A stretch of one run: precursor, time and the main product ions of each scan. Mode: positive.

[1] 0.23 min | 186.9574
m/z	int
175.932	13
168.906	12
163.941	21
157.970	15
156.010	14
150.954	21
150.937	14
145.924	20
141.959	12
136.956	77
135.945	22
135.105	17
128.950	23
125.959	13
123.944	16
118.967	50
118.943	100
117.973	13
116.946	11
115.980	14
113.966	43
108.954	13
100.944	31
97.970	38
90.947	79
89.941	27
84.961	12
74.952	23

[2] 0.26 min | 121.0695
m/z	int
109.077	84
99.032	10
97.076	28
96.069	100
95.085	8
95.060	18
94.942	8
81.043	9
80.048	21

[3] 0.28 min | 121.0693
m/z	int
110.081	8
109.075	35
102.091	15
97.074	6
96.069	14
95.062	14
93.045	100
81.072	3

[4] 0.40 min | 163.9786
m/z	int
162.115	3
149.108	3
147.050	4
146.995	3
123.086	3
123.045	4
120.081	100
108.066	4
105.047	6
103.102	3
103.054	33
100.081	4
95.048	4
93.070	6
91.055	10
86.031	4
85.059	26
84.960	2
84.917	6
79.022	48

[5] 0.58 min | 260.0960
m/z	int
182.082	15
181.061	3
165.055	19
152.951	3
148.044	8
147.043	6
137.079	5
136.076	100
136.041	4
134.953	4
129.103	3
125.000	8
124.050	7
123.042	26
120.052	4
119.048	27
107.050	4
105.045	5
102.863	3
98.983	8
96.054	3
95.049	26
91.054	48
87.098	4
86.095	8
85.028	5
83.062	3
81.025	3

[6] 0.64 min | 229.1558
m/z	int
229.157	100
186.104	15
173.094	9
157.019	12
156.020	9
150.103	13
150.062	18
143.088	7
142.086	66
138.951	9
133.036	36
128.105	9
127.031	16
117.911	11
114.094	29
113.032	13
111.075	9
110.069	15
104.052	8
102.053	12
101.004	27
96.083	9
89.041	15
79.025	29

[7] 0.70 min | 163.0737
m/z	int
120.984	5
120.082	11
103.040	16
86.060	3
85.059	56
85.029	15
85.002	3
84.957	4
84.912	5
84.870	3
84.046	3
81.027	5
79.022	100

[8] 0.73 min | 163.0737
m/z	int
138.962	8
135.064	8
132.930	7
120.081	17
105.990	3
104.864	3
104.044	6
103.038	26
102.971	5
102.090	16
95.049	6
85.059	83
85.028	29
84.960	9
84.045	21
83.022	6
82.021	4
81.019	4
79.054	6
79.021	100

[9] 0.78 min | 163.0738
m/z	int
152.932	4
148.993	4
132.080	4
120.984	8
120.940	8
120.080	37
118.003	5
103.039	7
102.096	9
95.046	4
91.052	3
85.059	89
85.030	5
84.961	22
84.927	4
84.045	10
83.020	4
81.017	5
80.024	11
79.022	100

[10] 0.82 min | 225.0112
m/z	int
220.045	9
185.017	9
178.949	8
166.002	9
165.008	12
156.076	8
155.019	8
153.939	7
147.076	10
146.998	6
137.013	18
130.047	18
126.987	7
121.082	8
121.000	9
119.004	34
110.075	7
105.005	9
102.058	7
88.042	6
87.907	8
86.992	9
86.097	9
85.047	13
84.044	100
82.052	5
80.047	7
79.019	8

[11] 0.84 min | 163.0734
m/z	int
147.950	5
134.979	9
131.054	7
120.980	3
120.080	25
105.055	4
103.044	13
102.089	5
95.050	4
94.042	4
93.070	6
88.970	5
86.032	7
85.058	80
85.029	13
84.960	18
84.044	10
81.018	6
79.021	100

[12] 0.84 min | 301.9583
m/z	int
226.016	17
225.012	28
223.943	60
210.993	16
176.982	21
165.009	45
163.964	16
155.022	100
152.966	55
150.949	71
146.995	27
139.013	21
137.046	28
137.010	21
136.062	18
134.957	86
130.947	16
126.025	24
120.937	25
120.082	23
119.002	38
118.928	60
110.034	18
107.955	24
103.976	18
98.060	22
90.947	56
79.022	38

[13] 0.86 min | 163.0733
m/z	int
152.927	16
144.080	8
137.012	9
134.978	11
120.079	60
119.050	6
105.043	5
103.040	14
102.963	8
102.090	30
98.059	8
90.999	7
85.963	5
85.060	100
85.028	15
85.010	11
84.959	22
84.051	7
79.022	94

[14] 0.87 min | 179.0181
m/z	int
153.121	2
136.952	3
136.932	3
134.955	2
131.093	3
126.010	5
123.093	2
119.013	6
118.922	2
105.045	5
105.028	9
103.923	4
101.115	3
101.003	100
97.006	12
96.006	3
95.008	4
91.056	3
90.912	3
86.003	3
79.019	3
77.989	4
77.038	3

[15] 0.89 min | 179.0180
m/z	int
172.958	5
159.004	9
152.951	4
152.117	9
150.952	4
136.928	4
134.955	16
132.990	6
119.929	3
119.016	7
118.004	3
114.862	6
110.067	6
107.948	3
107.035	4
104.015	4
102.996	5
101.004	100
97.005	11
96.002	4
91.052	5
90.944	5
86.094	5
86.005	13
84.954	5
83.085	4
79.109	6
79.022	3

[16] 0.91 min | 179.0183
m/z	int
160.050	4
153.971	5
152.965	12
145.967	5
141.039	6
140.991	4
134.956	13
123.056	5
119.998	6
118.941	3
117.999	7
117.002	3
116.047	3
109.077	3
106.009	3
105.032	6
101.037	6
101.003	100
100.114	3
97.009	4
95.010	23
92.058	3
90.947	4
88.002	5
86.999	5
86.002	10
83.086	9
79.022	8

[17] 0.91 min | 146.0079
m/z	int
144.080	8
136.919	7
134.918	34
130.135	3
130.054	15
128.050	6
123.993	8
119.096	8
118.067	16
116.975	11
116.909	13
115.927	5
114.988	7
108.955	11
103.005	6
100.943	8
100.110	9
96.966	3
95.010	23
91.050	8
90.946	12
86.003	16
84.078	13
84.067	6
84.044	100
80.009	7
76.994	7

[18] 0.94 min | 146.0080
m/z	int
134.921	83
128.948	8
124.991	11
123.989	11
118.925	10
118.065	41
116.910	29
115.977	12
108.973	15
106.982	9
104.018	15
95.010	54
84.082	25
84.044	100
77.988	14
77.003	14

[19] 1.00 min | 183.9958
m/z	int
168.965	38
167.954	21
155.936	15
153.959	23
152.930	43
150.955	12
149.944	19
146.983	12
145.990	10
141.957	10
134.920	65
133.916	19
132.927	20
124.987	14
123.992	100
119.983	13
116.929	9
115.979	33
114.986	59
114.912	10
113.964	22
108.958	9
98.984	10
97.969	35
95.085	9
90.946	10
79.022	19
78.010	10

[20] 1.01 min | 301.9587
m/z	int
223.946	36
222.909	10
210.903	10
196.949	9
168.960	18
165.008	13
154.972	9
154.942	9
152.969	43
150.951	100
146.917	14
134.957	96
132.966	12
129.930	15
123.048	9
120.944	17
120.084	33
118.925	32
117.943	10
116.911	16
105.922	10
102.971	14
102.054	9
98.987	19
91.051	10
90.951	23
84.959	31
79.020	9

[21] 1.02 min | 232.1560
m/z	int
218.915	18
190.959	15
176.969	13
173.083	32
172.959	11
170.955	27
162.968	30
161.957	10
153.960	15
153.039	15
148.954	12
144.951	16
144.103	14
140.005	13
134.977	18
123.082	16
118.944	50
116.965	59
90.948	29
85.028	100
84.960	17
79.026	18
74.934	15

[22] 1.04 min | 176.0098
m/z	int
146.008	6
134.015	3
132.013	2
130.068	3
129.007	3
125.009	17
120.001	4
118.003	3
116.992	3
116.005	43
109.988	3
108.992	3
107.990	3
106.999	8
106.090	2
105.013	2
104.015	36
98.988	2
97.995	4
96.008	6
95.010	100
86.997	7
86.004	50
84.959	3
79.022	3
77.987	4
76.999	19

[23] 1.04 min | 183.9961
m/z	int
168.952	13
167.954	36
166.963	10
154.930	14
152.929	47
151.951	13
150.954	9
149.942	24
144.989	26
142.128	12
134.920	100
132.914	9
130.024	10
128.935	17
124.990	16
123.993	82
122.996	20
117.911	9
116.972	15
116.912	11
115.981	27
114.986	37
105.983	11
97.970	17
90.948	28
79.022	47
78.015	12
74.954	17

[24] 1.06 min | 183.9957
m/z	int
168.957	13
167.957	33
153.996	8
152.930	41
152.911	10
151.962	9
150.939	9
149.941	23
144.989	16
137.941	9
135.936	13
134.921	51
124.986	13
123.992	100
122.995	12
117.973	33
116.907	16
115.981	18
114.989	18
113.963	19
108.963	9
105.980	15
104.017	13
102.949	7
97.970	17
92.060	8
90.948	25
79.021	19

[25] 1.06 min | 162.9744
m/z	int
146.996	7
144.035	6
134.978	9
134.067	7
132.924	8
130.088	12
123.993	15
122.100	9
120.078	16
109.063	5
103.049	11
95.050	6
88.938	7
86.063	8
85.059	61
84.960	100
84.081	9
84.043	18
79.022	90
74.972	5

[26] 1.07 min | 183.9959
m/z	int
168.962	29
167.952	22
162.911	11
154.001	10
153.960	18
152.931	34
151.966	10
150.939	12
149.941	11
144.989	27
144.919	9
135.926	12
134.922	100
124.079	10
123.990	73
118.958	10
117.976	11
116.980	25
116.910	13
115.978	30
114.988	33
113.963	22
105.982	17
98.984	10
97.964	15
88.969	15
79.021	21
78.011	12

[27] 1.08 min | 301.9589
m/z	int
284.056	22
223.949	24
222.972	29
178.946	24
168.964	44
164.936	25
163.960	20
161.946	23
155.025	25
152.966	100
151.960	29
150.948	36
138.952	19
136.937	30
134.957	91
133.949	30
131.974	23
123.056	23
120.940	25
120.080	55
119.003	35
118.926	65
116.931	20
113.965	21
103.008	38
84.961	26
82.054	19
79.021	23

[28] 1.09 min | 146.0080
m/z	int
144.077	11
134.921	87
123.990	36
118.065	44
117.974	12
117.060	14
116.980	15
116.909	27
108.957	13
106.998	15
106.925	10
105.915	12
104.016	24
98.965	9
96.001	10
95.009	72
92.943	10
91.056	30
88.970	19
86.999	17
86.099	18
86.004	100
84.947	11
84.085	13
84.042	36
82.075	10
82.038	13
76.995	14

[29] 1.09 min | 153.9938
m/z	int
138.952	9
137.929	15
136.041	10
110.019	18
109.040	9
102.927	7
90.948	15
89.942	8
81.045	11
79.022	100
78.015	8

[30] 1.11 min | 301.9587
m/z	int
223.943	61
184.060	9
168.963	61
168.862	10
152.971	17
150.952	52
150.096	9
137.931	9
136.934	52
134.956	100
134.919	11
132.958	14
129.930	10
123.058	11
121.988	10
120.937	20
120.082	17
119.934	9
119.002	10
118.924	12
108.852	9
107.050	9
105.042	11
100.941	27
90.946	18
87.908	9
84.962	16
79.020	19

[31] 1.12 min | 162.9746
m/z	int
136.955	13
134.976	10
120.082	12
119.001	9
107.947	7
107.001	8
105.034	11
104.015	13
103.055	10
102.969	13
102.091	13
85.060	100
84.960	87
84.043	19
79.052	4
79.022	70

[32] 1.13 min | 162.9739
m/z	int
137.092	9
136.953	11
120.127	8
120.080	34
119.866	10
116.969	5
116.902	13
103.056	13
102.971	56
89.921	8
85.059	98
85.025	15
84.959	100
79.022	90

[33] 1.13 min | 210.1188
m/z	int
210.115	8
186.930	10
173.080	9
159.010	5
153.940	8
146.063	7
132.101	12
132.076	5
132.029	12
130.122	5
121.040	6
118.983	4
116.031	4
116.000	5
115.071	7
114.075	9
97.006	9
96.066	5
94.053	6
86.096	100
84.959	26
81.070	6
80.023	6
79.022	6

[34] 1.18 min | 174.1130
m/z	int
174.115	3
146.000	3
137.904	5
136.932	5
130.097	3
125.010	18
123.993	5
120.019	6
120.002	5
118.003	9
116.910	4
116.006	33
114.977	6
112.087	4
105.047	4
104.014	38
96.008	4
95.009	100
86.059	5
86.003	57
85.962	5
79.021	3
76.997	2
74.952	4

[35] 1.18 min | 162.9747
m/z	int
158.977	6
155.022	8
151.928	8
134.972	7
120.980	8
120.085	12
118.981	8
117.056	8
107.968	6
103.036	5
102.969	6
96.992	6
95.060	5
89.940	5
86.062	11
85.059	32
84.960	100
84.940	7
84.056	7
84.037	3
79.021	44

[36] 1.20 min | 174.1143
m/z	int
125.014	21
120.993	4
118.989	6
118.064	2
117.125	4
117.009	8
116.993	5
116.006	41
109.989	6
108.910	4
104.017	11
102.950	3
98.061	6
98.012	6
95.009	100
87.906	4
86.996	6
86.004	22
80.020	4
77.988	4
77.000	24

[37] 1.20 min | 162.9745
m/z	int
162.973	19
152.988	10
150.958	10
138.992	14
138.015	11
123.994	11
121.102	9
118.947	17
105.030	8
95.060	7
90.944	11
85.058	79
84.960	100
80.025	11
79.986	4
79.021	96

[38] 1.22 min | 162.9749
m/z	int
147.977	10
129.073	20
125.987	10
118.970	11
116.972	15
102.970	17
86.007	22
85.060	92
84.960	100
84.041	15
79.022	48

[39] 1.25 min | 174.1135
m/z	int
164.966	5
152.991	6
149.966	6
146.007	17
139.029	7
136.949	6
128.006	5
125.011	26
120.001	5
118.945	5
117.996	5
116.005	25
109.990	6
107.994	13
104.013	16
100.943	5
98.002	8
96.009	7
96.002	5
95.010	100
94.965	3
93.072	5
86.004	52
84.958	5
82.054	3
77.985	6
77.000	23

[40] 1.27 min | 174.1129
m/z	int
166.944	3
150.018	7
146.008	7
126.009	5
125.011	7
123.001	6
116.006	15
107.988	4
107.002	14
104.018	12
100.855	2
99.005	3
98.986	5
97.997	3
96.012	4
95.009	100
94.966	4
86.004	28
83.085	4
81.049	4
79.018	6
78.999	3
76.999	5

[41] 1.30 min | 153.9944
m/z	int
150.952	11
148.972	7
141.054	10
141.013	7
138.953	8
135.844	7
135.004	8
130.998	4
128.947	9
123.007	14
112.070	8
100.915	8
92.943	4
92.007	11
91.951	10
91.055	13
80.991	9
79.021	100
78.033	10

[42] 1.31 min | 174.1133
m/z	int
142.055	9
139.077	14
132.900	9
130.097	5
128.949	10
128.012	3
125.012	31
118.994	12
118.943	4
117.993	5
116.007	68
111.077	7
109.025	8
108.911	7
107.002	6
105.015	9
104.014	41
102.970	8
100.992	5
98.978	7
96.994	9
95.009	100
90.946	9
86.003	64
85.983	7
84.960	9
76.999	8

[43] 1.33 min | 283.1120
m/z	int
213.949	5
205.105	7
189.073	14
188.071	57
185.931	6
170.057	6
168.922	4
165.001	5
164.982	5
159.093	8
152.056	7
147.066	10
146.061	100
145.082	11
144.081	32
144.041	5
143.072	15
142.065	11
132.081	31
130.068	9
129.055	5
123.057	12
118.065	44
117.068	12
115.053	9
106.978	5
93.048	5
79.017	5

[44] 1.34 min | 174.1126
m/z	int
156.134	3
155.003	3
136.931	4
132.978	5
125.010	9
118.946	4
116.010	4
104.010	13
97.993	10
95.008	100
87.002	4
86.004	32
84.960	9
83.085	6
82.978	4
76.998	12

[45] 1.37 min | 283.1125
m/z	int
240.020	4
205.099	22
189.076	12
188.071	52
179.959	5
170.054	8
159.092	18
153.044	4
147.061	24
146.060	100
144.080	46
143.072	28
142.069	15
137.045	4
134.965	4
132.080	28
130.065	20
128.985	6
128.936	4
123.056	9
119.074	8
118.066	76
117.071	12
117.054	9
116.048	4
115.048	4
90.949	11
84.962	8

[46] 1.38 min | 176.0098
m/z	int
138.012	2
126.010	3
125.012	17
118.000	4
116.998	5
116.007	37
111.991	2
108.998	3
107.998	2
106.999	7
104.013	16
99.003	2
96.007	6
95.009	100
90.987	3
87.000	3
86.003	57
84.958	5
79.024	3
77.989	4
77.000	21

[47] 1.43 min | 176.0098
m/z	int
125.011	12
118.000	5
116.006	25
109.986	3
108.994	2
107.991	2
107.001	9
105.013	3
104.015	12
96.006	3
95.112	3
95.009	100
87.998	2
86.998	2
86.004	28
84.960	3
79.022	3
77.991	3
76.998	21

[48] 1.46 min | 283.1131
m/z	int
236.021	4
225.011	8
206.908	5
205.092	13
191.021	4
188.071	69
185.927	5
171.068	7
170.059	17
160.076	6
159.093	11
150.078	17
147.064	8
146.061	72
144.080	56
143.073	22
142.066	15
140.051	4
134.979	5
132.080	23
130.064	19
129.029	5
119.068	5
118.066	100
117.058	16
116.966	6
91.054	11
78.019	6

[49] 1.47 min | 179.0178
m/z	int
154.941	6
152.968	17
141.969	9
134.956	17
131.974	7
129.979	8
120.939	6
118.931	7
118.002	9
117.067	6
117.003	6
115.959	7
106.013	8
105.034	20
102.972	12
101.003	100
100.950	7
100.075	6
99.006	10
97.006	13
96.971	7
95.046	6
91.054	23
88.000	10
83.087	12
79.021	45
78.978	9
77.999	11

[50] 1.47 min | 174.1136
m/z	int
158.091	5
149.950	6
139.079	10
129.057	7
128.106	4
127.076	5
125.010	22
116.996	7
116.077	6
116.007	35
109.989	7
107.991	6
107.000	12
104.014	52
100.984	6
97.994	10
95.110	6
95.009	100
90.951	6
88.969	5
87.003	9
86.004	59
84.958	5
84.886	5
83.083	7
79.009	6
77.988	7
76.999	6

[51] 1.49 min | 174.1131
m/z	int
157.079	4
153.977	3
143.993	3
139.078	7
131.954	9
130.094	3
128.106	5
128.042	5
125.013	11
118.944	6
118.004	5
117.001	8
116.908	5
116.005	28
107.990	6
107.001	6
104.015	22
95.010	100
93.072	4
90.054	5
88.002	9
86.995	6
86.029	7
86.005	34
81.072	5
76.997	26

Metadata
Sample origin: Mus musculus
Acquired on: maXis
Study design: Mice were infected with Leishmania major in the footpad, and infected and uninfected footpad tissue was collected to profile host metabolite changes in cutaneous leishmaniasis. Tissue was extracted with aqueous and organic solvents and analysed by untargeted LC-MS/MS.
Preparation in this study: Tissue homogenized with a bead in 50% methanol (aqueous), then 3:1 dichloromethane:methanol (organic). Kinetex C8 column, water/acetonitrile with 0.1% formic acid, maXis Impact HD QTOF, positive mode, data-dependent MS/MS.
Material: footpad tissue
Project: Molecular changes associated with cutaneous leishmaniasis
